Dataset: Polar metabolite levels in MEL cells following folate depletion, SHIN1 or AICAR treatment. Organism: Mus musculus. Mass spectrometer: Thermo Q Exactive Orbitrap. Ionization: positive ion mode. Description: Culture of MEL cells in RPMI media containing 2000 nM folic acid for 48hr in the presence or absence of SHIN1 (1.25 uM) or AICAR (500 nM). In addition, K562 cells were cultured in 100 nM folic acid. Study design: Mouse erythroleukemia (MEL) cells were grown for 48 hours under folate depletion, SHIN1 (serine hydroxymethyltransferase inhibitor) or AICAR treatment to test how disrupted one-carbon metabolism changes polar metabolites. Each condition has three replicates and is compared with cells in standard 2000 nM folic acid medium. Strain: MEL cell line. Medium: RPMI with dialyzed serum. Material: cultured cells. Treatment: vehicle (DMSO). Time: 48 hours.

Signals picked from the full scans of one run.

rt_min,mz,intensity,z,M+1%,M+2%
3.49,295.054,3.8e5,-,-,-
3.49,141.036,3.5e5,-,-,-
3.49,397.126,3.2e5,-,-,-
3.49,440.176,3.1e5,-,-,-
3.49,451.007,3.0e5,-,-,-
3.49,412.162,2.9e5,-,-,-
3.49,323.082,2.4e5,-,-,-
3.49,256.082,2.4e5,-,-,-
3.51,137.071,1.3e6,-,-,-
3.51,139.087,8.6e5,-,-,-
3.51,354.156,8.4e5,1,8,-
3.51,376.140,5.7e5,-,-,-
3.51,186.040,4.9e5,-,-,-
3.51,164.092,3.4e5,-,-,-
3.51,225.087,3.2e5,-,-,-
3.51,193.022,2.9e5,-,-,-
3.51,144.029,2.8e5,-,-,-
3.51,266.075,2.7e5,-,-,-
3.51,192.082,2.4e5,-,-,-
3.54,121.076,9.5e5,-,-,-
3.54,190.035,8.4e5,-,-,-
3.54,380.136,6.6e5,-,-,-
3.54,334.077,5.7e5,-,-,-
3.54,109.076,4.3e5,-,-,-
3.54,188.092,4.3e5,-,-,-
3.54,173.092,4.1e5,-,-,-
3.54,564.120,4.0e5,-,-,-
3.54,427.137,3.9e5,-,-,-
3.54,397.114,3.6e5,-,-,-
3.54,128.034,3.5e5,-,-,-
3.54,220.093,3.1e5,-,-,-
3.54,379.141,3.0e5,-,-,-
3.54,285.125,3.0e5,-,-,-
3.54,446.109,2.6e5,-,-,-
3.54,297.108,2.4e5,-,-,-
3.54,501.170,1.8e6,1,24,-
3.54,276.091,2.6e5,-,-,-
3.56,318.082,1.8e6,-,-,-
3.56,186.089,1.5e6,-,-,-
3.56,398.110,1.4e6,-,-,-
3.56,120.068,8.1e5,-,-,-
3.56,387.151,6.7e5,-,-,-
3.56,217.119,6.7e5,-,-,-
3.56,525.138,5.0e5,-,-,-
3.56,463.137,5.0e5,-,-,-
3.56,289.066,4.4e5,-,-,-
3.56,157.025,4.3e5,-,-,-
3.56,512.159,4.2e5,-,-,-
3.56,381.086,3.8e5,-,-,-
3.56,526.139,3.6e5,-,-,-
3.56,377.163,3.4e5,-,-,-
3.56,380.100,3.2e5,-,-,-
3.56,177.087,3.2e5,-,-,-
3.56,259.056,2.9e5,-,-,-
3.56,372.130,2.5e5,-,-,-
3.56,365.113,1.6e6,1,22,-
3.56,283.092,5.3e5,-,-,-
3.58,421.163,1.0e6,1,28,-
3.58,315.130,9.9e5,1,18,-
3.58,214.071,9.7e5,-,-,-
3.58,193.078,9.2e5,-,-,-
3.58,364.116,4.7e5,-,-,-
3.58,91.717,4.2e5,-,-,-
3.58,214.082,4.0e5,-,-,-
3.58,382.098,3.6e5,-,-,-
3.58,378.084,3.5e5,-,-,-
3.58,420.166,3.3e5,-,-,-
3.58,361.057,3.2e5,-,-,-
3.58,447.105,3.1e5,-,-,-
3.58,352.088,2.6e5,-,-,-
3.58,300.056,2.6e5,-,-,-
3.58,174.040,2.5e5,-,-,-
3.61,267.050,2.2e6,-,-,-
3.61,353.124,1.7e6,-,-,-
3.61,319.084,6.5e5,1,9,-
3.61,429.148,6.2e5,1,9,-
3.61,359.076,5.1e5,-,-,-
3.61,223.101,4.4e5,-,-,-
3.61,378.120,3.1e5,-,-,-
3.61,811.669,3.0e5,-,-,-
3.61,266.087,2.6e5,-,-,-
3.63,113.077,1.9e6,-,-,-
3.63,299.105,1.5e6,1,18,-
3.63,185.084,1.5e6,-,-,-
3.63,96.064,1.2e6,-,-,-
3.63,317.050,1.0e6,-,-,-
3.63,289.055,9.5e5,-,-,-
3.63,371.126,8.1e5,-,-,-
3.63,455.194,5.8e5,1,29,-
3.63,458.094,4.2e5,-,-,-
3.63,380.119,3.4e5,-,-,-
3.63,511.162,3.1e5,-,-,-
3.63,438.142,2.4e5,-,-,-
3.65,304.145,3.7e5,-,-,-
3.65,124.087,2.9e5,-,-,-
3.65,349.087,2.9e5,-,-,-
3.65,457.098,2.6e5,-,-,-
3.65,385.017,2.4e5,-,-,-
3.68,232.154,1.8e6,-,-,-
3.68,82.053,6.3e5,-,-,-
